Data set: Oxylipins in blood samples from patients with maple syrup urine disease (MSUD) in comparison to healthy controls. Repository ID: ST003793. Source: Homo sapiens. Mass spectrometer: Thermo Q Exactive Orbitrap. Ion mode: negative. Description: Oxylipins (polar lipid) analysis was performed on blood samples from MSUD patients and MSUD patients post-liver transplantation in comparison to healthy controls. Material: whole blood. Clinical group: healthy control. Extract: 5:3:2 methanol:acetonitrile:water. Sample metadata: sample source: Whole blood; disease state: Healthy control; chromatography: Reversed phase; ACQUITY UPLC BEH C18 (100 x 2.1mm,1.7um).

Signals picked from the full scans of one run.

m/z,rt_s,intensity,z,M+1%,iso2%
479.339,319,6.3e4,1,34,-
640.292,319,6.0e4,-,-,-
682.341,319,5.6e4,1,60,-
530.325,320,2.5e5,1,33,-
650.368,320,1.8e5,1,43,-
586.351,320,1.2e5,1,34,-
511.400,320,8.0e4,1,33,-
578.383,320,7.6e4,1,31,-
565.315,320,5.1e4,-,-,-
717.519,320,2.7e5,1,41,10
634.373,320,2.2e5,1,36,-
736.368,320,9.3e4,1,29,-
732.445,320,8.6e4,1,40,-
778.415,320,5.6e4,-,-,-
636.388,320,3.8e5,1,37,-
415.264,320,2.4e5,1,23,-
602.347,320,1.4e5,1,37,-
712.368,320,1.2e5,1,40,-
604.326,320,5.1e4,-,-,-
391.286,321,3.0e5,1,25,-
588.367,321,2.0e5,1,32,-
585.305,321,1.1e5,1,31,-
622.373,321,1.1e5,1,33,-
725.388,321,5.4e4,1,56,-
485.267,321,7.2e4,-,-,-
748.368,321,5.2e4,-,-,-
644.394,322,6.8e4,1,42,-
600.367,322,5.8e4,-,-,-
450.299,323,4.8e5,1,23,-
696.373,323,4.2e5,1,37,7
564.367,323,1.2e5,1,35,-
732.373,323,1.1e5,-,-,-
790.415,323,1.0e5,-,-,-
724.404,323,1.0e5,-,-,-
598.291,323,9.3e4,1,21,-
594.378,323,7.4e4,-,-,-
576.366,323,6.6e4,1,41,-
546.282,323,6.2e4,-,-,-
746.461,323,6.1e4,1,45,-
682.358,323,1.3e5,1,37,-
339.215,323,1.2e5,-,-,-
313.239,323,1.1e5,-,-,-
488.315,324,1.9e5,1,25,-
605.280,324,8.4e4,1,52,-
598.793,324,6.0e4,-,-,-
790.524,324,2.2e5,1,46,-
590.383,324,1.6e5,1,29,-
548.297,324,1.3e5,1,29,-
597.282,324,1.2e5,2,58,-
535.305,324,1.1e5,-,-,-
772.403,324,8.3e4,-,-,-
507.314,324,5.9e4,-,-,-
792.430,324,5.7e4,-,-,-
676.382,324,5.1e4,-,-,-
604.362,325,3.9e5,1,34,-
764.508,325,3.8e5,1,42,9
680.342,325,2.2e5,1,34,-
746.389,325,1.8e5,1,35,-
464.278,325,1.6e5,1,24,-
652.383,325,1.3e5,-,-,-
295.189,325,1.3e5,-,-,-
642.379,325,1.3e5,1,45,-
612.367,325,9.4e4,1,43,-
443.316,325,9.1e4,-,-,-
360.193,325,8.4e4,-,-,-
760.404,325,8.2e4,1,44,-
762.457,325,5.3e4,-,-,-
335.244,325,4.9e5,1,18,-
750.565,325,1.9e5,1,52,-
579.330,325,1.4e5,1,55,-
369.301,325,1.4e5,-,-,-
540.368,325,9.4e4,-,-,-
771.394,325,9.0e4,-,-,-
452.315,325,8.1e4,-,-,-
377.237,325,7.6e4,-,-,-
726.457,325,7.0e4,1,54,-
684.409,325,6.7e4,-,-,-
419.302,325,5.9e4,-,-,-
680.415,325,5.9e4,-,-,-
273.207,325,5.4e4,-,-,-
704.337,325,2.3e5,1,38,-
640.292,325,1.4e5,1,39,-
682.339,326,1.1e5,1,51,-
283.264,326,2.5e5,1,18,-
620.328,326,2.3e5,1,29,-
441.279,326,1.3e5,1,27,-
142.091,326,1.1e5,-,-,-
656.394,326,1.0e5,1,44,-
351.221,326,1.0e5,-,-,-
769.376,326,9.3e4,1,38,-
285.244,326,8.4e4,-,-,-
363.221,326,7.4e4,-,-,-
585.351,326,6.7e4,1,47,-
722.459,326,6.4e4,1,42,-
602.383,326,6.3e4,-,-,-
698.322,326,5.8e4,-,-,-
431.227,326,5.8e4,-,-,-
706.394,327,4.1e5,-,-,-
511.400,327,2.1e5,1,32,-
722.388,327,1.3e5,-,-,-
736.425,327,1.1e5,1,42,-
733.515,327,8.0e4,-,-,-
612.389,327,6.2e4,-,-,-
702.364,327,5.4e4,-,-,-
353.216,327,1.4e5,1,24,-
439.343,327,1.1e5,1,37,-
753.383,328,2.9e5,1,34,12
299.259,328,2.8e5,1,18,-
707.397,328,1.5e5,-,-,-
636.388,328,1.0e5,-,-,-
506.325,328,9.0e4,-,-,-
433.332,328,8.7e4,1,41,-
419.317,328,8.3e4,-,-,-
435.274,328,5.1e4,-,-,-
594.378,329,4.9e5,1,31,7
704.378,329,4.4e5,1,40,-
716.378,329,1.2e5,1,44,-
622.372,329,1.2e5,1,35,-
395.220,329,9.9e4,-,-,-
668.393,329,6.1e4,1,42,-
592.289,329,5.3e4,-,-,-
546.281,329,3.6e5,1,24,-
517.390,329,1.4e5,1,37,-
463.343,329,1.3e5,1,39,-
437.268,329,1.0e5,-,-,-
614.267,329,5.5e4,-,-,-
720.373,329,1.2e5,-,-,-
710.461,329,1.1e5,1,40,-
473.201,329,7.0e4,2,44,-
453.359,329,6.3e4,-,-,-
342.247,329,5.9e4,-,-,-
748.404,329,5.6e4,1,45,-
720.408,329,5.4e4,-,-,-
556.340,329,5.4e4,-,-,-
634.373,330,4.1e5,1,33,-
618.378,330,2.0e5,1,35,-
710.388,330,1.7e5,1,39,-
549.320,330,1.7e5,1,31,-
596.357,330,1.3e5,-,-,-
485.385,330,1.2e5,1,37,-
660.313,330,1.2e5,1,27,-
538.315,330,9.9e4,-,-,-
674.404,330,8.0e4,1,38,-
614.383,330,7.8e4,1,38,-
653.350,330,6.1e4,-,-,-
646.335,330,5.3e4,-,-,-
690.363,330,1.3e5,1,38,-
692.451,330,3.9e5,1,39,-
361.260,330,2.9e5,1,24,-
604.362,330,1.8e5,-,-,-
750.436,330,1.6e5,1,61,-
452.315,330,1.1e5,-,-,-
676.347,330,8.1e4,1,34,-
299.223,330,7.6e4,-,-,-
626.383,330,6.2e4,-,-,-
697.378,330,5.7e4,-,-,-
658.409,330,5.5e4,-,-,-
321.211,331,4.1e5,1,15,-
694.430,331,2.1e5,1,43,-
708.409,331,1.8e5,1,36,-
652.347,331,1.7e5,-,-,-
139.006,331,1.3e5,-,-,-
400.289,331,1.1e5,-,-,-
738.420,331,1.1e5,1,36,-
616.285,331,1.0e5,1,27,-
457.317,331,8.1e4,-,-,-
538.269,331,5.3e4,-,-,-
713.352,331,4.1e5,1,36,9
724.405,331,7.9e4,-,-,-
395.247,331,7.5e4,-,-,-
736.404,331,5.8e4,-,-,-
580.235,331,5.6e4,-,-,-
610.336,332,2.1e5,1,35,-
590.291,332,6.6e4,2,65,-
592.362,332,5.7e4,-,-,-
596.321,332,7.4e4,-,-,-
718.430,332,6.3e4,-,-,-
656.341,332,1.3e5,-,-,-
646.409,332,1.2e5,1,40,-
634.409,332,6.0e4,-,-,-
267.233,333,6.2e4,-,-,-
393.241,333,3.3e5,1,20,-
377.273,333,3.1e5,-,-,-
489.277,333,1.9e5,1,30,-
734.389,333,1.6e5,1,40,-
634.337,333,1.4e5,1,47,-
638.367,333,1.3e5,1,32,-
662.404,333,1.2e5,1,35,-
628.398,333,6.0e4,-,-,-
371.220,334,4.5e5,1,22,-
708.446,334,4.5e5,1,43,-
412.286,334,2.9e5,1,34,-
660.353,334,1.1e5,1,31,-
644.394,334,1.0e5,1,31,-
174.860,334,8.9e4,-,-,-
660.388,334,7.8e4,-,-,-
685.357,334,7.3e4,-,-,-
176.858,334,6.3e4,-,-,-
692.378,334,6.3e4,-,-,-
788.545,334,6.2e4,-,-,-
589.786,334,6.2e4,-,-,-
630.303,334,5.9e4,-,-,-
744.480,334,5.4e4,-,-,-
657.344,334,5.1e4,-,-,-
626.330,334,3.4e5,1,34,-
669.381,334,1.6e5,1,23,-
152.994,334,1.5e5,-,-,-
349.239,334,1.3e5,1,23,-
607.475,334,1.0e5,1,40,-
439.272,334,6.6e4,-,-,-
681.297,334,6.3e4,-,-,-
179.859,335,5.8e4,-,-,-
381.210,335,5.1e4,-,-,-
395.257,335,4.9e5,1,19,-
668.378,335,4.7e5,-,-,-
680.378,335,3.1e5,1,38,-
573.452,335,3.1e5,1,37,-
152.995,335,2.9e5,-,-,-
650.403,335,1.1e5,1,35,-
644.318,335,1.0e5,1,38,-
656.394,335,7.7e4,-,-,-
582.379,335,6.9e4,-,-,-
648.352,335,3.4e5,1,35,-
620.357,335,3.2e5,1,41,-
718.394,335,2.8e5,1,45,-
788.508,335,2.3e5,-,-,-
131.076,335,2.0e5,-,-,-
607.381,335,1.1e5,-,-,-
624.224,335,1.1e5,1,36,-
626.383,335,8.5e4,-,-,-
592.289,335,7.9e4,-,-,-
761.545,335,7.8e4,1,42,-
176.912,335,7.6e4,-,-,-
491.375,335,7.6e4,-,-,-
614.267,335,6.8e4,-,-,-
400.289,335,6.5e4,-,-,-
131.326,335,5.5e4,-,-,-
593.289,335,5.2e4,-,-,-
589.447,335,5.1e4,-,-,-
563.335,336,4.0e5,1,31,-
591.463,336,3.7e5,1,40,-
582.293,336,1.0e5,2,59,-
683.340,336,7.9e4,-,-,-
589.284,336,7.7e4,-,-,-
479.339,336,7.6e4,-,-,-
507.313,336,5.8e4,-,-,-
747.530,336,3.2e5,1,40,11
401.291,336,8.6e4,-,-,-
778.451,336,5.9e4,1,45,-
630.377,337,1.0e5,1,45,-
654.362,337,6.2e4,-,-,-
696.409,337,5.7e4,-,-,-
789.512,337,1.0e5,-,-,-
180.859,337,1.2e5,-,-,-
135.893,337,5.3e4,-,-,-
636.352,338,4.2e5,1,29,-
552.367,338,1.7e5,1,39,-
640.397,338,8.6e4,1,43,-
734.460,338,8.1e4,1,34,-
448.352,338,7.0e4,-,-,-
419.256,338,6.5e4,-,-,-
559.473,338,4.8e5,1,43,-
786.493,338,3.9e5,1,45,-
606.378,338,3.7e5,-,-,-
674.367,338,3.5e5,1,40,-
479.283,338,2.5e5,1,25,-
757.414,338,2.1e5,1,44,-
347.220,338,2.0e5,1,22,-
548.335,338,1.6e5,1,29,-
715.367,338,1.6e5,1,44,-
744.409,338,1.6e5,1,47,-
136.890,338,1.6e5,-,-,-
678.363,338,1.5e5,1,24,-
688.383,338,1.3e5,1,38,-
794.500,338,1.2e5,-,-,-
421.332,338,1.0e5,1,36,-
662.368,338,1.0e5,-,-,-
746.424,338,9.7e4,1,42,-
178.858,338,9.1e4,-,-,-
177.859,338,8.5e4,-,-,-
212.849,338,8.4e4,-,-,-
200.858,338,8.0e4,-,-,-
668.342,338,7.4e4,-,-,-
755.399,338,6.8e4,-,-,-
209.849,338,6.2e4,-,-,-
206.850,338,5.8e4,-,-,-
383.316,338,5.6e4,-,-,-
379.158,338,5.5e4,-,-,-
565.447,338,5.3e4,-,-,-
437.290,338,5.1e4,-,-,-
150.888,338,5.1e4,-,-,-
473.282,338,3.4e5,1,30,-
550.315,338,2.6e5,1,24,-
285.244,338,2.3e5,1,14,-
465.358,338,1.6e5,1,31,-
694.393,338,1.5e5,1,40,-
581.288,338,1.4e5,2,70,-
784.477,338,1.3e5,1,49,-
421.272,338,1.0e5,-,-,-
379.268,338,6.3e4,-,-,-
367.264,338,5.4e4,-,-,-
793.415,338,5.0e4,-,-,-
682.358,339,1.8e5,-,-,-
620.393,339,1.3e5,1,47,-
580.362,339,1.1e5,1,37,-
532.340,339,5.8e4,1,36,-
700.384,339,1.4e5,-,-,-
582.378,339,1.1e5,1,34,-
453.337,340,5.4e4,-,-,-
299.259,340,3.2e5,1,18,-
710.425,340,1.6e5,1,35,-
349.260,340,1.2e5,1,21,-
622.409,340,1.0e5,1,35,-
433.332,340,9.3e4,1,32,-
686.368,340,7.0e4,1,36,-
576.367,340,5.4e4,1,36,-
386.273,341,4.8e5,-,-,-
721.466,341,9.7e4,-,-,-
539.432,341,2.9e5,1,33,8
451.343,341,1.2e5,1,32,-
283.228,341,1.2e5,1,16,-
604.362,342,2.1e5,1,33,-
676.383,342,6.3e4,1,38,-
564.363,342,5.4e4,1,32,-
634.409,342,1.2e5,1,35,-
490.330,342,7.4e4,1,31,-
590.383,343,4.5e5,1,36,-
267.233,343,4.3e5,1,19,-
688.383,343,1.7e5,1,34,-
739.368,343,9.7e4,1,36,-
393.301,343,9.6e4,1,25,-
108.995,343,9.3e4,-,-,-
443.295,343,8.6e4,1,27,-
511.400,343,7.6e4,1,39,-
390.268,343,6.1e4,1,24,-
341.306,343,5.9e4,-,-,-
614.382,343,5.7e4,1,37,-
664.383,343,3.8e5,1,36,7
493.390,343,1.6e5,1,33,-
692.378,343,1.6e5,1,35,-
479.374,343,8.5e4,1,36,-
768.482,343,8.0e4,1,45,-
725.388,343,7.6e4,1,40,-
525.380,343,6.7e4,-,-,-
413.291,343,6.7e4,-,-,-
724.441,343,5.4e4,1,35,-
341.270,343,5.3e4,1,27,-
632.393,344,7.4e4,1,42,-
618.414,344,5.7e4,1,32,-
772.513,345,3.6e5,1,44,12
746.498,345,3.2e5,1,38,13
447.348,345,1.9e5,-,-,-
700.383,345,1.5e5,1,42,18
449.364,345,1.1e5,1,33,-
313.239,345,9.6e4,1,20,-
567.463,345,7.7e4,1,36,-
423.348,345,6.4e4,1,24,-
690.399,345,6.4e4,1,36,19
435.348,345,5.4e4,1,34,-
770.498,345,1.8e5,1,46,-
473.364,345,7.3e4,1,37,-
596.393,345,6.5e4,1,34,-
744.482,345,5.1e4,1,27,-
678.399,346,1.2e5,1,35,9
511.473,346,1.3e5,1,41,-
301.238,346,1.2e5,1,21,-
437.267,347,1.8e5,1,23,4
796.513,347,1.5e5,1,50,-
798.529,347,1.4e5,1,50,-
327.254,347,1.4e5,1,24,-
573.452,347,1.3e5,1,40,-
537.489,347,1.1e5,1,39,9
563.504,347,9.7e4,1,40,-
425.364,347,9.4e4,1,34,-
389.291,348,4.0e5,1,23,5
595.495,348,3.7e5,1,39,8
307.264,349,1.4e5,1,21,-
495.406,349,1.0e5,1,32,-
297.243,349,2.6e5,1,21,-
269.249,350,2.2e5,1,19,3
756.518,350,7.4e4,1,44,-
564.344,350,6.8e4,1,36,-
319.228,350,5.8e4,1,19,-
754.503,350,1.1e5,1,45,-
575.468,350,1.1e5,1,40,-
780.519,350,7.2e4,1,51,-
732.518,351,5.1e4,1,35,11
116.927,352,1.2e5,-,-,-
782.534,352,1.1e5,1,43,21
717.519,352,6.1e4,1,47,-
730.503,352,5.7e4,-,-,-
391.307,352,3.6e5,1,23,3
329.270,352,6.1e4,1,20,-
557.457,353,1.7e5,1,38,-
309.280,353,1.4e5,1,23,-
567.536,353,1.1e5,1,42,-
719.535,354,1.9e5,1,40,11
745.551,354,1.7e5,1,46,-
409.311,354,5.1e4,1,32,7
762.508,355,6.5e4,1,49,-
